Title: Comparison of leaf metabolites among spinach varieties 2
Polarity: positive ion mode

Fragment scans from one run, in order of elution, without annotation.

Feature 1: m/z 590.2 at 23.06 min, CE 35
191.4:4 204.2:16 242.9:9 252.3:4 276.2:9 279.3:15 290.4:9 292.3:20 307.9:4 311.0:17 312.2:30 316.4:12 322.2:13 323.3:29 324.4:39 326.1:17 340.3:16 341.1:5 347.9:12 366.2:43 377.3:35 378.5:7 400.0:9 401.2:32 417.9:37 432.3:5 501.9:22 524.1:20 527.9:10 531.8:19 541.7:35 542.4:18 553.9:24 559.0:55 560.0:100 571.9:30

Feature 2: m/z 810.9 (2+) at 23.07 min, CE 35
308.2:2 399.3:1 421.4:1 439.3:2 456.3:2 538.0:2 666.1:15 671.2:1 679.8:29 680.4:30 681.4:1 722.6:14 723.5:1 727.9:4 736.6:100 737.4:8 787.8:11 788.5:10 793.2:6 793.9:3 801.6:3 994.5:4 995.6:2 1037.5:1 1065.4:7 1066.5:4 1164.5:17 1165.5:9 1166.4:3 1221.5:7 1222.6:4

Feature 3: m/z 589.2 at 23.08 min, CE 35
219.2:10 232.2:6 241.2:15 255.4:9 261.2:12 266.3:11 291.0:20 309.2:6 311.2:57 323.0:100 335.2:31 347.2:14 349.1:17 353.1:36 377.4:14 383.4:17 397.0:27 409.2:6 413.4:16 434.7:27 453.4:16 460.3:20 478.3:18 484.1:11 485.4:21 505.3:48 523.1:14 525.8:3 535.2:21 540.9:12 545.1:10 559.1:52 562.5:6 571.3:27 580.3:9

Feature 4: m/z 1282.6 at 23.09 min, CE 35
916.1:100 1062.4:38

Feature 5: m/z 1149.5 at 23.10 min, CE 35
436.3:17 584.1:42 658.4:22 757.5:17 971.3:5 1028.4:98 1091.9:100 1115.6:73

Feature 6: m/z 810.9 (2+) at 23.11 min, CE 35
308.3:2 364.1:1 396.3:1 439.3:2 456.2:2 533.2:1 538.4:1 555.4:2 626.6:1 666.1:15 667.0:1 671.4:2 680.1:54 681.1:5 722.6:17 723.5:3 727.6:6 728.5:1 736.6:100 737.4:9 779.8:1 780.7:1 788.1:16 788.9:3 792.7:4 793.5:9 801.6:4 994.5:4 995.4:2 1065.5:8 1066.6:4 1164.5:20 1165.5:9 1166.5:2 1221.6:9 1222.5:5

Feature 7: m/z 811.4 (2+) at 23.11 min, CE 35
308.3:2 439.3:1 456.4:1 538.2:1 555.5:1 609.2:1 626.4:1 666.2:10 671.6:2 680.2:44 680.9:11 681.6:2 722.7:10 723.6:2 728.1:5 736.7:100 737.5:19 780.4:1 787.8:8 788.6:14 793.2:4 794.2:5 801.8:7 994.5:4 995.5:2 1065.5:6 1066.5:5 1067.5:1 1164.5:11 1165.6:12 1166.6:3 1221.6:6 1222.6:5 1223.7:1 1358.8:2 1359.8:1

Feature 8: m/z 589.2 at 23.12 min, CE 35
179.3:10 229.3:5 241.1:8 261.1:11 279.5:19 282.0:12 291.3:20 294.9:10 297.3:10 311.3:40 313.2:8 317.4:5 322.5:9 323.1:58 327.3:10 333.3:5 335.3:7 337.2:14 341.0:18 365.0:35 373.5:10 377.5:6 397.2:6 401.2:10 457.8:7 497.4:12 503.6:6 516.9:24 523.5:8 529.6:4 535.5:17 541.2:67 553.3:13 558.5:19 559.2:100 561.4:7

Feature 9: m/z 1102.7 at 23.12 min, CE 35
339.2:7 340.3:4 372.3:4 391.2:2 485.2:25 486.3:27 487.4:8 504.3:6 505.2:3 514.4:4 607.3:10 608.5:11 619.3:2 620.2:2 632.3:5 647.3:24 648.4:35 665.3:89 666.3:100 730.2:2 746.3:4 779.5:2 835.4:2 875.5:2 891.5:4 892.4:17 893.3:6 970.1:3 971.0:4 971.7:4 989.6:9 1043.6:10 1044.4:27 1074.4:7 1083.8:12 1084.7:57

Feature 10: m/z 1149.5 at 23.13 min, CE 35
629.5:60 634.5:26 728.3:29 763.9:21 965.3:55 1002.2:100 1103.6:68 1121.1:71

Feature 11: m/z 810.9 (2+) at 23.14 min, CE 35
308.2:3 456.3:2 538.4:1 555.3:2 609.3:2 626.3:1 666.1:12 667.0:2 671.7:2 679.8:32 680.5:23 681.5:1 722.6:11 723.4:2 727.7:3 728.4:2 736.6:100 737.5:9 780.3:1 788.1:15 789.1:3 793.2:6 794.2:2 795.5:1 802.1:3 994.5:3 995.5:2 1065.6:6 1066.5:3 1067.7:1 1164.5:17 1165.6:9 1166.7:4 1221.6:7 1222.6:3 1358.8:2

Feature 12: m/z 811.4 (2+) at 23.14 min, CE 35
308.2:2 439.3:2 456.3:2 457.3:1 538.1:2 539.3:1 555.4:2 666.3:16 667.1:2 680.2:50 681.0:15 691.4:1 722.7:11 723.4:3 728.1:7 736.7:100 737.5:31 764.4:1 780.3:2 788.4:21 789.3:4 793.2:7 794.0:7 802.2:8 994.4:3 995.5:3 1065.5:5 1066.5:6 1067.6:1 1164.5:10 1165.6:17 1166.5:4 1221.5:3 1222.5:8 1223.6:3 1359.7:1

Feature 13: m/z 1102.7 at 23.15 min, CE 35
339.2:11 372.4:3 391.2:3 485.3:21 486.3:26 487.4:5 504.3:5 515.2:4 536.3:6 598.5:7 607.3:10 608.4:12 619.6:3 632.1:3 633.4:4 647.3:27 648.3:42 665.3:99 666.4:100 745.7:3 746.5:4 835.3:4 874.4:4 875.1:4 891.6:6 892.5:13 893.5:8 970.7:5 971.6:9 989.5:8 1043.4:9 1044.4:28 1073.6:3 1074.7:6 1083.5:9 1084.6:52

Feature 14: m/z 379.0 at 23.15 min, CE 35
310.0:33 311.0:100

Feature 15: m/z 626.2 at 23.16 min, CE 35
180.3:3 195.0:4 231.1:2 279.0:2 290.3:2 321.2:2 323.5:2 324.8:3 341.1:2 348.9:2 363.0:2 369.4:2 373.9:2 381.4:15 386.4:3 395.4:21 396.3:9 397.1:5 413.3:63 414.4:16 415.5:5 416.3:3 448.1:5 449.2:1 450.3:3 476.2:2 478.2:3 482.2:3 535.4:2 591.2:9 593.3:11 594.2:9 607.3:100 608.4:61 609.6:12 616.3:5

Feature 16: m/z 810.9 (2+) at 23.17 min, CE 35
308.3:5 407.2:3 421.3:2 438.6:2 439.4:3 456.2:4 538.3:3 626.4:2 657.4:2 666.0:23 667.0:3 680.0:81 680.9:11 681.7:2 722.6:24 723.5:6 727.7:8 728.5:6 736.3:100 737.0:90 780.3:2 787.9:24 788.5:17 793.2:13 794.1:5 801.8:7 994.6:11 995.5:3 1065.5:12 1066.4:4 1147.6:2 1164.5:28 1165.6:17 1166.6:5 1221.5:11 1222.6:7

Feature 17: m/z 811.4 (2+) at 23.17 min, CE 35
308.3:3 309.2:1 538.2:2 609.3:1 658.0:1 666.2:11 667.1:4 671.6:2 680.2:41 681.0:17 722.8:11 723.7:4 728.3:5 736.8:100 737.5:23 788.2:13 789.0:3 793.2:5 794.2:6 802.1:5 994.5:4 995.6:2 1065.6:4 1066.5:6 1067.4:2 1164.7:8 1165.6:14 1166.6:6 1221.6:4 1222.6:7 1223.6:2

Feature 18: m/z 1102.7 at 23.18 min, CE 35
339.3:10 340.3:3 357.2:3 391.1:3 485.3:24 486.3:20 487.3:4 504.4:2 505.4:3 514.5:5 536.3:3 598.2:5 607.3:9 608.3:8 632.5:3 633.6:3 647.3:26 648.3:23 665.3:100 666.4:87 745.5:3 746.4:3 834.4:4 874.3:5 891.5:7 892.4:11 893.4:3 970.4:3 971.5:5 989.5:5 1043.5:9 1044.6:21 1073.5:3 1074.5:10 1083.6:13 1084.7:38

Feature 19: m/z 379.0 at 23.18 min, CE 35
310.0:33 311.0:100

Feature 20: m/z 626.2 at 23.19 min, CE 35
191.2:1 195.2:2 201.1:1 219.2:4 229.3:1 231.1:2 293.2:3 318.2:2 336.3:1 349.2:4 363.4:5 381.3:17 382.3:2 385.5:1 386.5:3 395.4:10 396.3:17 397.3:1 405.3:1 413.2:75 414.3:12 415.4:4 416.4:2 436.2:4 448.4:2 450.2:1 451.8:1 478.5:4 568.5:2 575.4:2 590.7:4 593.3:7 594.4:8 607.3:76 608.3:100 609.4:7

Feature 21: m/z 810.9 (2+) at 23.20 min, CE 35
308.4:2 421.3:1 439.3:1 456.3:2 538.4:2 555.2:2 611.2:1 626.4:1 665.8:8 666.5:5 671.1:2 680.1:54 681.0:5 688.7:1 722.4:9 723.1:6 727.8:5 736.6:100 737.5:8 738.1:1 780.2:2 788.1:15 789.0:3 793.1:7 793.9:4 801.8:4 994.4:4 995.4:2 1065.5:7 1066.5:4 1164.6:19 1165.6:9 1166.7:1 1221.6:6 1222.5:5

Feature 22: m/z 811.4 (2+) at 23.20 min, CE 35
308.3:3 421.3:1 439.2:2 456.1:2 538.3:3 626.6:2 665.9:5 666.5:12 671.8:2 680.2:47 681.0:15 682.9:2 722.9:19 723.7:3 727.8:2 728.7:2 736.8:100 737.5:37 780.3:1 788.5:26 789.6:2 793.5:8 794.3:4 801.9:3 994.4:3 995.4:4 1065.5:5 1066.6:9 1067.6:2 1164.6:12 1165.6:20 1166.5:5 1221.6:5 1222.6:8 1223.6:2 1358.9:2

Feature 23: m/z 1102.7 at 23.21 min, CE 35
329.1:3 339.4:8 372.1:4 391.2:3 392.3:4 485.3:27 486.3:19 487.3:7 504.1:5 505.3:5 514.4:5 515.3:3 536.7:5 607.3:9 608.5:7 633.2:3 647.3:26 648.3:28 665.3:92 666.3:100 713.5:3 745.3:4 746.3:4 834.4:2 835.2:4 874.7:3 875.6:4 892.4:14 893.5:6 971.5:12 989.6:4 1043.7:9 1044.6:25 1074.4:4 1083.8:12 1084.7:48

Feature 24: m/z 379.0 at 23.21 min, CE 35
310.0:30 311.0:100

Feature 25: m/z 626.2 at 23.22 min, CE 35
181.3:2 188.1:3 195.2:5 215.2:3 219.0:4 231.2:2 242.1:2 251.4:2 290.4:2 293.3:2 303.3:3 311.2:2 349.3:2 354.9:3 369.4:2 381.2:3 382.4:6 395.4:14 396.3:12 413.3:69 414.4:23 415.4:7 416.1:2 448.2:6 449.9:2 477.1:2 553.6:2 561.1:3 581.6:3 591.1:3 593.4:7 594.4:23 606.7:6 607.4:96 608.3:100 609.3:7

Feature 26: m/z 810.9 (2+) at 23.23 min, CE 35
290.4:2 308.3:3 439.3:2 456.2:2 538.4:3 609.2:2 626.4:2 657.4:2 665.8:9 666.5:13 671.0:2 680.1:72 681.0:9 722.6:20 723.5:3 727.8:8 728.5:2 736.4:100 737.0:62 780.2:2 788.1:20 789.0:3 793.3:16 794.2:2 801.3:2 802.0:5 994.4:6 995.5:3 1065.5:10 1066.5:6 1136.6:2 1164.6:26 1165.6:14 1166.7:3 1221.5:9 1222.7:5

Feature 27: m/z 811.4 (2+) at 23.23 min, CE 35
308.2:3 439.4:1 456.1:1 538.3:1 611.6:1 666.1:7 667.0:4 671.5:1 680.3:37 681.0:12 722.8:10 723.4:4 728.2:5 729.3:1 736.9:100 738.0:5 788.5:21 789.6:2 793.3:3 794.0:7 801.8:2 802.4:3 994.5:2 995.5:1 1065.4:3 1066.5:7 1067.5:2 1164.5:6 1165.5:17 1166.6:5 1221.7:2 1222.6:7 1223.6:2

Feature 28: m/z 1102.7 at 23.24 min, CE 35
339.2:8 372.3:3 391.1:3 485.3:17 486.3:19 487.3:6 504.2:5 505.3:4 514.4:3 536.4:3 598.3:4 607.3:9 608.3:9 632.5:5 633.2:3 647.3:30 648.4:20 665.3:100 666.3:71 834.2:3 835.2:4 860.5:4 875.6:3 891.4:6 892.3:7 893.3:7 970.4:5 971.6:6 988.3:4 989.5:7 1043.5:13 1044.4:20 1073.6:3 1074.7:5 1083.6:15 1084.5:34

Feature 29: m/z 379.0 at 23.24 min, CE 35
310.1:40 311.0:100

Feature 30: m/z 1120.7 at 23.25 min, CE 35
404.0:8 612.1:13 636.4:41 650.3:57 728.3:35 770.4:16 779.2:33 781.6:16 856.2:49 878.1:50 879.2:42 897.5:9 966.5:26 977.0:27 990.3:11 994.7:15 1007.6:31 1014.1:43 1028.4:13 1044.6:55 1045.3:25 1091.7:100 1093.6:51

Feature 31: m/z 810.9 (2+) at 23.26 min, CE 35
308.1:5 364.3:2 439.2:5 456.4:3 538.3:4 555.3:2 609.2:4 611.4:2 626.3:2 666.1:31 666.9:2 671.5:5 679.9:51 680.5:44 722.6:21 727.8:8 728.6:2 736.4:100 737.0:92 780.2:3 787.8:14 788.5:20 793.2:12 794.1:6 801.8:10 994.5:6 995.6:2 1065.5:14 1066.5:8 1067.4:2 1164.5:31 1165.6:12 1166.8:3 1221.5:9 1222.5:10 1223.5:3

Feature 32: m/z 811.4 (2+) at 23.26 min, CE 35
308.2:2 456.4:2 538.4:2 555.4:2 626.3:1 665.8:4 666.5:11 667.5:1 671.5:1 680.1:44 681.0:10 722.8:10 723.6:3 727.7:3 728.3:2 729.0:1 736.7:100 737.5:28 780.2:2 788.3:19 789.0:5 793.6:12 794.5:4 801.8:6 802.5:3 994.5:3 995.5:3 1065.5:6 1066.6:7 1067.6:1 1164.6:14 1165.6:15 1166.6:4 1221.6:6 1222.5:6 1223.5:3

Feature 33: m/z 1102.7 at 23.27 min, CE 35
339.3:6 372.2:5 391.4:4 392.3:5 485.3:22 486.2:20 487.3:6 504.2:6 505.3:4 514.3:5 515.2:3 536.4:4 598.5:5 599.5:3 607.4:13 608.4:10 620.4:2 632.3:3 647.2:28 648.3:30 665.3:100 666.3:96 712.5:4 860.0:3 874.7:4 875.7:3 891.5:7 892.5:15 893.5:7 971.5:11 989.4:4 1043.5:10 1044.5:26 1073.7:2 1083.4:8 1084.6:46

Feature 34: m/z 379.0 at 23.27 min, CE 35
310.1:32 311.0:100

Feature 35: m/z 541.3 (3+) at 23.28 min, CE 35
440.7:1 482.1:2 489.4:1 491.7:10 498.0:8 504.2:1 510.0:13 523.6:2 525.9:7 583.3:2 626.3:1 627.5:2 680.4:9 736.8:100 737.5:25

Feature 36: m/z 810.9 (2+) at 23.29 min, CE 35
308.2:3 399.1:2 421.4:2 439.2:2 456.2:2 509.5:2 538.3:3 555.3:2 665.8:10 666.5:10 671.3:2 680.1:70 680.9:13 682.5:2 722.4:15 723.1:12 727.9:11 728.9:2 736.4:100 737.1:79 780.2:3 788.1:29 792.9:5 793.6:11 801.7:5 994.5:7 995.5:2 1065.5:11 1066.5:6 1164.5:25 1165.6:15 1166.6:2 1221.6:10 1222.6:6 1223.7:2 1358.6:3

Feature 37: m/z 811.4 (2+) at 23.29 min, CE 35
308.3:1 439.4:1 440.2:1 456.2:1 539.3:1 657.8:1 666.4:9 667.4:2 672.0:1 679.8:7 680.5:33 681.5:3 723.0:15 728.2:5 729.0:2 737.0:100 737.9:3 763.6:1 780.5:2 788.5:18 793.3:3 794.2:3 802.2:6 802.9:1 995.6:3 1065.6:2 1066.6:5 1067.5:1 1164.5:5 1165.6:12 1166.6:4 1167.7:1 1221.6:3 1222.6:5 1223.5:2 1359.6:1

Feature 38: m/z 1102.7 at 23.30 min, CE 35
339.2:8 340.2:2 357.3:3 372.4:3 485.3:19 486.2:14 487.2:4 504.3:9 514.4:3 598.3:4 599.4:3 607.3:8 608.4:7 632.3:3 633.4:3 647.4:25 648.4:23 665.3:100 666.4:71 730.4:2 745.4:2 746.3:3 778.4:2 834.7:3 891.6:8 892.5:9 893.4:7 970.6:5 971.7:6 988.6:3 989.6:4 1043.5:9 1044.4:21 1074.5:4 1083.6:14 1084.6:41

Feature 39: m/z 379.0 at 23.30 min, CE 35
310.1:30 311.0:100

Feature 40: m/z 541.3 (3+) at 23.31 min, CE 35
482.1:1 491.5:9 497.9:3 509.8:9 525.9:9 529.0:2 555.9:1 582.7:2 583.6:1 680.3:6 736.7:100 737.4:10 1221.8:1
